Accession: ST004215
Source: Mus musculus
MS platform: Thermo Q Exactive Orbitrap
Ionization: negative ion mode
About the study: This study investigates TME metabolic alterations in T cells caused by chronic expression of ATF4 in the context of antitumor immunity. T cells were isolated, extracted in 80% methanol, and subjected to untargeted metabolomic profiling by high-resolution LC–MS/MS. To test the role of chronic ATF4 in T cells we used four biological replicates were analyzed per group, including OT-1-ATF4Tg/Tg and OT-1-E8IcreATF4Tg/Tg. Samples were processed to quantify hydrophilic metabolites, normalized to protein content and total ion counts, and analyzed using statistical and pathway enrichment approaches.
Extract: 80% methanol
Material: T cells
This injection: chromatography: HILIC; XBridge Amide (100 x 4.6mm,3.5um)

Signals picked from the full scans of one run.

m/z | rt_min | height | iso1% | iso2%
213.088 | 15.01 | 1.9e4 | - | -
89.002 | 15.03 | 1.2e5 | - | -
119.031 | 15.03 | 3.7e4 | - | -
150.040 | 15.03 | 3.2e4 | - | -
130.098 | 15.03 | 3.1e4 | - | -
99.009 | 15.03 | 2.9e4 | - | -
113.061 | 15.03 | 2.3e4 | - | -
96.987 | 15.03 | 2.0e4 | - | -
89.113 | 15.06 | 1.8e5 | - | -
130.083 | 15.06 | 1.7e5 | - | -
130.243 | 15.06 | 1.1e5 | - | -
116.068 | 15.06 | 6.3e4 | - | -
88.849 | 15.06 | 2.1e4 | - | -
175.072 | 15.06 | 1.7e4 | - | -
89.022 | 15.09 | 2.4e5 | - | -
89.034 | 15.09 | 5.7e4 | - | -
156.998 | 15.09 | 3.5e4 | - | -
144.030 | 15.09 | 3.0e4 | - | -
130.071 | 15.18 | 4.4e4 | - | -
129.067 | 15.18 | 1.8e4 | - | -
89.047 | 15.21 | 1.2e5 | - | -
87.045 | 15.21 | 2.4e4 | - | -
169.992 | 15.21 | 1.8e4 | - | -
89.034 | 15.24 | 7.8e4 | - | -
130.127 | 15.24 | 6.7e4 | - | -
89.015 | 15.24 | 5.5e4 | - | -
130.104 | 15.24 | 4.6e4 | - | -
116.106 | 15.24 | 2.5e4 | - | -
115.040 | 15.27 | 3.9e5 | - | -
92.026 | 15.27 | 1.9e4 | - | -
180.042 | 15.27 | 1.9e4 | - | -
61.020 | 15.27 | 1.8e4 | - | -
119.041 | 15.27 | 1.7e4 | - | -
89.022 | 15.33 | 3.3e5 | - | -
116.068 | 15.33 | 7.1e4 | - | -
168.043 | 15.33 | 5.4e4 | - | -
229.156 | 15.33 | 3.6e4 | - | -
128.032 | 15.33 | 2.7e4 | - | -
90.031 | 15.33 | 2.4e4 | - | -
181.091 | 15.33 | 1.7e4 | - | -
88.937 | 15.35 | 7.7e4 | - | -
116.038 | 15.35 | 2.0e4 | - | -
260.161 | 15.35 | 1.9e4 | - | -
89.036 | 15.38 | 3.9e4 | - | -
146.082 | 15.38 | 2.4e4 | - | -
124.002 | 15.38 | 1.9e4 | - | -
141.056 | 15.38 | 1.7e4 | - | -
89.002 | 15.41 | 1.1e5 | - | -
89.113 | 15.41 | 1.1e5 | - | -
253.217 | 15.41 | 7.0e4 | 18 | -
356.103 | 15.41 | 3.5e4 | - | -
142.087 | 15.41 | 3.0e4 | - | -
228.064 | 15.41 | 1.9e4 | - | -
201.113 | 15.41 | 1.9e4 | - | -
162.031 | 15.41 | 1.7e4 | - | -
140.012 | 15.44 | 9.3e4 | - | -
156.998 | 15.44 | 4.6e4 | - | -
119.031 | 15.44 | 3.5e4 | - | -
89.022 | 15.47 | 2.2e5 | - | -
154.027 | 15.47 | 1.3e5 | - | -
141.011 | 15.47 | 4.1e4 | - | -
118.023 | 15.47 | 2.6e4 | - | -
69.009 | 15.47 | 2.3e4 | - | -
130.127 | 15.53 | 6.8e4 | - | -
89.019 | 15.53 | 4.7e4 | - | -
130.076 | 15.53 | 2.7e4 | - | -
152.065 | 15.53 | 1.8e4 | - | -
89.014 | 15.56 | 5.2e4 | - | -
130.244 | 15.56 | 4.3e4 | - | -
88.936 | 15.59 | 1.8e5 | - | -
89.047 | 15.59 | 1.2e5 | - | -
129.932 | 15.59 | 1.1e5 | - | -
199.134 | 15.59 | 1.7e4 | - | -
89.112 | 15.62 | 1.8e5 | - | -
134.943 | 15.62 | 3.9e4 | - | -
130.051 | 15.65 | 3.1e5 | - | -
130.128 | 15.65 | 6.4e4 | - | -
152.035 | 15.65 | 1.9e4 | - | -
158.061 | 15.65 | 1.8e4 | - | -
163.015 | 15.65 | 1.7e4 | - | -
147.045 | 15.68 | 4.7e4 | - | -
156.998 | 15.68 | 3.7e4 | - | -
167.046 | 15.68 | 2.6e4 | - | -
116.038 | 15.68 | 2.3e4 | - | -
267.233 | 15.68 | 2.2e4 | - | -
173.093 | 15.68 | 2.2e4 | - | -
227.140 | 15.70 | 6.1e4 | - | -
297.243 | 15.70 | 1.8e4 | - | -
89.113 | 15.73 | 1.9e5 | - | -
127.001 | 15.76 | 5.1e4 | - | -
164.035 | 15.76 | 3.6e4 | - | -
129.061 | 15.76 | 2.1e4 | - | -
130.083 | 15.79 | 1.7e5 | - | -
129.019 | 15.79 | 1.2e5 | - | -
130.071 | 15.79 | 4.2e4 | - | -
141.011 | 15.79 | 3.5e4 | - | -
278.929 | 15.79 | 2.7e4 | - | -
90.031 | 15.79 | 2.3e4 | - | -
129.051 | 15.79 | 2.0e4 | - | -
88.936 | 15.82 | 1.3e5 | - | -
88.937 | 15.82 | 1.0e5 | - | -
129.931 | 15.82 | 7.2e4 | - | -
116.203 | 15.82 | 4.6e4 | - | -
89.015 | 15.85 | 6.5e4 | - | -
129.933 | 15.85 | 5.9e4 | - | -
89.019 | 15.85 | 4.6e4 | - | -
284.267 | 15.85 | 2.6e4 | - | -
115.942 | 15.85 | 2.0e4 | - | -
254.884 | 15.85 | 2.0e4 | - | -
61.020 | 15.85 | 2.0e4 | - | -
169.992 | 15.85 | 1.8e4 | - | -
278.986 | 15.85 | 1.7e4 | - | -
111.020 | 15.88 | 4.3e5 | - | -
89.002 | 15.88 | 1.2e5 | - | -
89.034 | 15.88 | 8.4e4 | - | -
116.067 | 15.88 | 6.8e4 | - | -
145.062 | 15.88 | 3.8e4 | - | -
77.016 | 15.88 | 3.2e4 | - | -
163.080 | 15.88 | 3.2e4 | - | -
206.082 | 15.88 | 2.0e4 | - | -
151.023 | 15.88 | 1.9e4 | - | -
170.902 | 15.88 | 1.8e4 | - | -
225.088 | 15.91 | 3.4e4 | - | -
482.961 | 15.91 | 2.0e4 | - | -
144.041 | 15.91 | 1.9e4 | - | -
130.097 | 15.94 | 3.1e4 | - | -
120.038 | 15.97 | 1.8e5 | - | -
129.019 | 15.97 | 1.1e5 | - | -
102.056 | 15.97 | 5.6e4 | - | -
130.104 | 15.97 | 5.0e4 | - | -
60.019 | 15.97 | 3.6e4 | - | -
128.187 | 15.97 | 1.9e4 | - | -
195.077 | 15.97 | 1.7e4 | - | -
89.002 | 15.99 | 1.2e5 | - | -
116.106 | 15.99 | 2.1e4 | - | -
260.112 | 15.99 | 2.1e4 | - | -
169.098 | 16.05 | 3.1e4 | - | -
119.031 | 16.08 | 3.3e4 | - | -
208.073 | 16.08 | 1.9e4 | - | -
89.033 | 16.11 | 4.6e4 | - | -
132.868 | 16.14 | 3.1e4 | - | -
141.012 | 16.14 | 2.4e4 | - | -
89.113 | 16.17 | 2.1e5 | - | -
130.243 | 16.17 | 1.0e5 | - | -
156.998 | 16.17 | 4.1e4 | - | -
115.040 | 16.20 | 4.0e5 | - | -
88.936 | 16.20 | 2.1e5 | - | -
89.047 | 16.20 | 1.3e5 | - | -
129.931 | 16.20 | 1.1e5 | - | -
137.024 | 16.20 | 1.1e5 | - | -
130.127 | 16.20 | 6.8e4 | - | -
115.940 | 16.20 | 4.2e4 | - | -
92.928 | 16.20 | 3.9e4 | - | -
241.119 | 16.20 | 3.0e4 | - | -
116.105 | 16.20 | 2.8e4 | - | -
184.062 | 16.20 | 2.0e4 | - | -
130.082 | 16.23 | 1.6e5 | - | -
139.015 | 16.23 | 2.9e4 | - | -
129.051 | 16.23 | 2.0e4 | - | -
212.090 | 16.23 | 1.9e4 | - | -
89.034 | 16.26 | 6.8e4 | - | -
544.680 | 16.28 | 2.8e4 | 99 | -
89.015 | 16.31 | 6.0e4 | - | -
192.088 | 16.31 | 2.2e4 | - | -
120.038 | 16.34 | 2.1e5 | - | -
129.061 | 16.34 | 2.3e4 | - | -
118.898 | 16.34 | 2.2e4 | - | -
123.009 | 16.34 | 1.8e4 | - | -
89.113 | 16.37 | 2.1e5 | - | -
159.086 | 16.37 | 8.1e4 | - | -
116.203 | 16.37 | 4.5e4 | - | -
213.124 | 16.37 | 4.3e4 | - | -
88.936 | 16.40 | 1.8e5 | - | -
130.243 | 16.40 | 1.2e5 | - | -
156.998 | 16.40 | 4.0e4 | - | -
140.841 | 16.40 | 2.0e4 | - | -
338.989 | 16.43 | 3.1e4 | - | -
117.075 | 16.46 | 4.2e5 | - | -
115.040 | 16.46 | 4.1e5 | - | -
89.047 | 16.46 | 1.4e5 | - | -
129.019 | 16.46 | 1.2e5 | - | -
130.127 | 16.46 | 8.0e4 | - | -
119.031 | 16.46 | 3.0e4 | - | -
108.902 | 16.46 | 2.6e4 | - | -
166.059 | 16.46 | 2.6e4 | - | -
158.970 | 16.46 | 2.3e4 | - | -
123.902 | 16.46 | 1.8e4 | - | -
132.067 | 16.49 | 2.5e4 | - | -
295.025 | 16.52 | 1.8e4 | - | -
127.001 | 16.55 | 5.0e4 | - | -
129.060 | 16.55 | 2.5e4 | - | -
124.051 | 16.55 | 2.0e4 | - | -
124.004 | 16.55 | 1.8e4 | - | -
293.028 | 16.57 | 5.3e4 | - | -
130.104 | 16.57 | 4.2e4 | - | -
388.945 | 16.57 | 3.7e4 | - | -
116.086 | 16.57 | 1.8e4 | - | -
141.056 | 16.57 | 1.8e4 | - | -
278.986 | 16.57 | 1.7e4 | - | -
89.034 | 16.60 | 7.4e4 | - | -
116.038 | 16.60 | 2.3e4 | - | -
175.061 | 16.60 | 2.2e4 | - | -
89.113 | 16.63 | 1.9e5 | - | -
88.937 | 16.63 | 1.6e5 | - | -
250.981 | 16.63 | 1.0e5 | - | -
129.933 | 16.63 | 9.0e4 | - | -
252.978 | 16.63 | 4.2e4 | - | -
227.104 | 16.63 | 4.0e4 | - | -
156.998 | 16.63 | 3.8e4 | - | -
141.023 | 16.63 | 3.3e4 | - | -
294.960 | 16.63 | 2.2e4 | - | -
131.076 | 16.63 | 2.0e4 | - | -
170.082 | 16.63 | 1.7e4 | - | -
201.088 | 16.66 | 2.1e4 | - | -
88.936 | 16.69 | 2.0e5 | - | -
129.931 | 16.69 | 9.9e4 | - | -
126.020 | 16.69 | 2.8e4 | - | -
118.898 | 16.69 | 2.1e4 | - | -
141.193 | 16.69 | 1.9e4 | - | -
89.201 | 16.69 | 1.9e4 | - | -
128.902 | 16.69 | 1.7e4 | - | -
127.883 | 16.69 | 1.7e4 | - | -
130.051 | 16.72 | 3.3e5 | - | -
238.910 | 16.72 | 1.7e4 | - | -
89.022 | 16.75 | 2.5e5 | - | -
224.104 | 16.75 | 3.4e4 | - | -
241.181 | 16.75 | 2.0e4 | - | -
116.068 | 16.78 | 6.0e4 | - | -
89.034 | 16.78 | 5.4e4 | - | -
293.176 | 16.78 | 3.4e4 | - | -
86.025 | 16.78 | 2.8e4 | - | -
195.087 | 16.78 | 2.6e4 | - | -
129.051 | 16.78 | 2.1e4 | - | -
175.072 | 16.86 | 1.7e4 | - | -
89.034 | 16.89 | 6.4e4 | - | -
131.082 | 16.92 | 1.5e5 | - | -
145.070 | 16.92 | 4.3e4 | - | -
271.081 | 16.92 | 4.2e4 | - | -
158.061 | 16.92 | 2.1e4 | - | -
168.067 | 16.92 | 2.0e4 | - | -
116.068 | 16.95 | 6.1e4 | - | -
255.107 | 16.95 | 3.4e4 | - | -
180.078 | 16.95 | 2.3e4 | - | -
60.020 | 16.95 | 2.2e4 | - | -
129.933 | 16.98 | 6.9e4 | - | -
89.044 | 16.98 | 2.7e4 | - | -
129.060 | 16.98 | 2.2e4 | - | -
169.992 | 16.98 | 1.9e4 | - | -
119.041 | 16.98 | 1.7e4 | - | -
156.998 | 17.01 | 3.8e4 | - | -
116.077 | 17.01 | 2.7e4 | - | -
625.709 | 17.01 | 2.3e4 | - | -
88.936 | 17.04 | 1.6e5 | - | -
129.931 | 17.04 | 8.5e4 | - | -
170.057 | 17.04 | 2.1e4 | - | -
131.035 | 17.07 | 2.0e5 | 7 | -
89.036 | 17.07 | 4.1e4 | - | -
130.070 | 17.07 | 3.7e4 | - | -
118.076 | 17.07 | 2.5e4 | - | -
129.051 | 17.07 | 2.2e4 | - | -
209.081 | 17.07 | 2.1e4 | - | -
163.040 | 17.10 | 3.3e4 | - | -
129.061 | 17.10 | 2.3e4 | - | -
130.082 | 17.13 | 1.6e5 | - | -
130.046 | 17.13 | 6.9e4 | - | -
128.031 | 17.13 | 1.9e4 | - | -
89.002 | 17.15 | 1.3e5 | - | -
227.202 | 17.15 | 5.3e4 | - | -
96.009 | 17.15 | 2.8e4 | - | -
260.112 | 17.18 | 1.8e4 | - | -
89.113 | 17.21 | 2.6e5 | - | -
145.098 | 17.21 | 2.6e5 | 7 | -
130.243 | 17.21 | 1.4e5 | - | -
88.937 | 17.21 | 1.1e5 | - | -
151.040 | 17.21 | 8.0e4 | - | -
129.933 | 17.21 | 5.7e4 | - | -
234.098 | 17.21 | 2.8e4 | - | -
88.849 | 17.21 | 2.8e4 | - | -
115.942 | 17.21 | 2.1e4 | - | -
170.082 | 17.21 | 1.8e4 | - | -
156.998 | 17.24 | 3.8e4 | - | -
172.062 | 17.24 | 3.0e4 | - | -
141.023 | 17.24 | 3.0e4 | - | -
179.083 | 17.24 | 2.1e4 | - | -
187.051 | 17.24 | 1.9e4 | - | -
195.114 | 17.24 | 1.7e4 | - | -
89.047 | 17.27 | 1.5e5 | - | -
130.127 | 17.27 | 7.3e4 | - | -
116.105 | 17.27 | 2.8e4 | - | -
131.046 | 17.27 | 1.7e4 | - | -
61.988 | 17.30 | 1.2e5 | - | -
152.035 | 17.30 | 1.8e4 | - | -
77.016 | 17.33 | 3.2e4 | - | -
180.042 | 17.33 | 1.7e4 | - | -
89.022 | 17.36 | 2.6e5 | - | -
130.083 | 17.36 | 1.6e5 | - | -
165.067 | 17.36 | 3.2e4 | - | -
141.011 | 17.36 | 2.8e4 | - | -
134.054 | 17.36 | 2.0e4 | - | -
129.031 | 17.36 | 1.8e4 | - | -
130.083 | 17.39 | 1.6e5 | - | -
199.098 | 17.39 | 2.2e4 | - | -
132.057 | 17.39 | 2.0e4 | - | -
138.030 | 17.39 | 1.9e4 | - | -
207.051 | 17.39 | 1.8e4 | - | -
200.093 | 17.42 | 5.1e4 | - | -
130.105 | 17.42 | 4.1e4 | - | -
149.047 | 17.42 | 3.2e4 | - | -
154.051 | 17.42 | 2.8e4 | - | -
130.077 | 17.42 | 2.4e4 | - | -
267.233 | 17.42 | 2.3e4 | - | -
129.061 | 17.42 | 2.3e4 | - | -
297.243 | 17.42 | 2.0e4 | - | -
131.076 | 17.42 | 1.9e4 | - | -
295.140 | 17.42 | 1.8e4 | - | -
184.061 | 17.42 | 1.8e4 | - | -
88.936 | 17.44 | 2.1e5 | - | -
89.015 | 17.44 | 6.8e4 | - | -
156.998 | 17.44 | 3.9e4 | - | -
199.134 | 17.47 | 1.7e4 | - | -
115.076 | 17.47 | 1.7e4 | - | -
94.981 | 17.50 | 1.7e5 | - | -
145.051 | 17.50 | 1.5e5 | - | -
116.067 | 17.50 | 6.4e4 | - | -
173.082 | 17.50 | 5.3e4 | - | -
103.023 | 17.50 | 2.2e4 | - | -
110.899 | 17.50 | 2.1e4 | - | -
307.151 | 17.50 | 1.8e4 | - | -
152.065 | 17.50 | 1.7e4 | - | -
89.034 | 17.53 | 6.5e4 | - | -
90.031 | 17.53 | 1.7e4 | - | -
131.035 | 17.56 | 2.0e5 | - | -
211.072 | 17.56 | 1.7e4 | - | -
160.949 | 17.56 | 1.7e4 | - | -
89.039 | 17.59 | 2.1e4 | - | -
87.045 | 17.59 | 2.0e4 | - | -
163.015 | 17.62 | 1.8e4 | - | -
89.048 | 17.65 | 1.3e5 | - | -
89.113 | 17.68 | 2.9e5 | - | -
88.936 | 17.68 | 2.4e5 | - | -
120.038 | 17.68 | 1.8e5 | - | -
116.203 | 17.68 | 5.8e4 | - | -
194.906 | 17.68 | 3.5e4 | - | -
129.051 | 17.68 | 2.5e4 | - | -
76.012 | 17.68 | 2.1e4 | - | -
131.229 | 17.68 | 1.8e4 | - | -
115.040 | 17.71 | 4.5e5 | - | -
133.051 | 17.71 | 2.4e5 | - | -
129.931 | 17.71 | 1.3e5 | - | -
116.075 | 17.71 | 6.3e4 | - | -
116.068 | 17.71 | 5.8e4 | - | -
115.940 | 17.71 | 5.2e4 | - | -
196.994 | 17.71 | 4.6e4 | - | -
186.077 | 17.71 | 4.5e4 | - | -
130.957 | 17.71 | 3.1e4 | - | -
89.201 | 17.71 | 3.0e4 | - | -
128.030 | 17.71 | 2.7e4 | - | -
123.020 | 17.71 | 2.7e4 | - | -
128.187 | 17.71 | 2.6e4 | - | -
187.134 | 17.71 | 2.4e4 | - | -
89.044 | 17.71 | 2.4e4 | - | -
100.040 | 17.71 | 2.4e4 | - | -
127.883 | 17.71 | 2.2e4 | - | -
140.841 | 17.71 | 2.0e4 | - | -
127.997 | 17.71 | 2.0e4 | - | -
130.102 | 17.71 | 2.0e4 | - | -
155.071 | 17.71 | 1.9e4 | - | -
128.901 | 17.71 | 1.9e4 | - | -
180.041 | 17.71 | 1.9e4 | - | -
207.051 | 17.71 | 1.9e4 | - | -
130.913 | 17.71 | 1.8e4 | - | -
157.197 | 17.71 | 1.8e4 | - | -
254.968 | 17.73 | 2.9e4 | - | -
77.015 | 17.73 | 2.5e4 | - | -
89.034 | 17.76 | 6.9e4 | - | -
60.018 | 17.76 | 4.4e4 | - | -
156.998 | 17.76 | 4.1e4 | - | -
158.046 | 17.76 | 3.5e4 | - | -
132.946 | 17.79 | 1.1e5 | - | -
130.070 | 17.79 | 3.5e4 | - | -
156.030 | 17.79 | 1.8e4 | - | -
130.243 | 17.82 | 1.2e5 | - | -
89.015 | 17.82 | 6.7e4 | - | -
120.038 | 17.85 | 1.8e5 | - | -
130.083 | 17.85 | 1.6e5 | - | -
129.933 | 17.85 | 7.2e4 | - | -
137.996 | 17.85 | 2.7e4 | - | -
143.083 | 17.85 | 2.2e4 | - | -
115.040 | 17.88 | 4.3e5 | - | -
130.051 | 17.88 | 2.8e5 | - | -
127.001 | 17.88 | 3.9e4 | - | -
218.035 | 17.88 | 2.5e4 | - | -
168.043 | 17.91 | 1.2e5 | - | -
119.171 | 17.91 | 3.1e4 | - | -
115.942 | 17.91 | 2.7e4 | - | -
141.022 | 17.91 | 2.7e4 | - | -
129.209 | 17.91 | 2.4e4 | - | -
208.073 | 17.91 | 1.8e4 | - | -
89.002 | 17.94 | 1.3e5 | - | -
130.128 | 17.94 | 5.5e4 | - | -
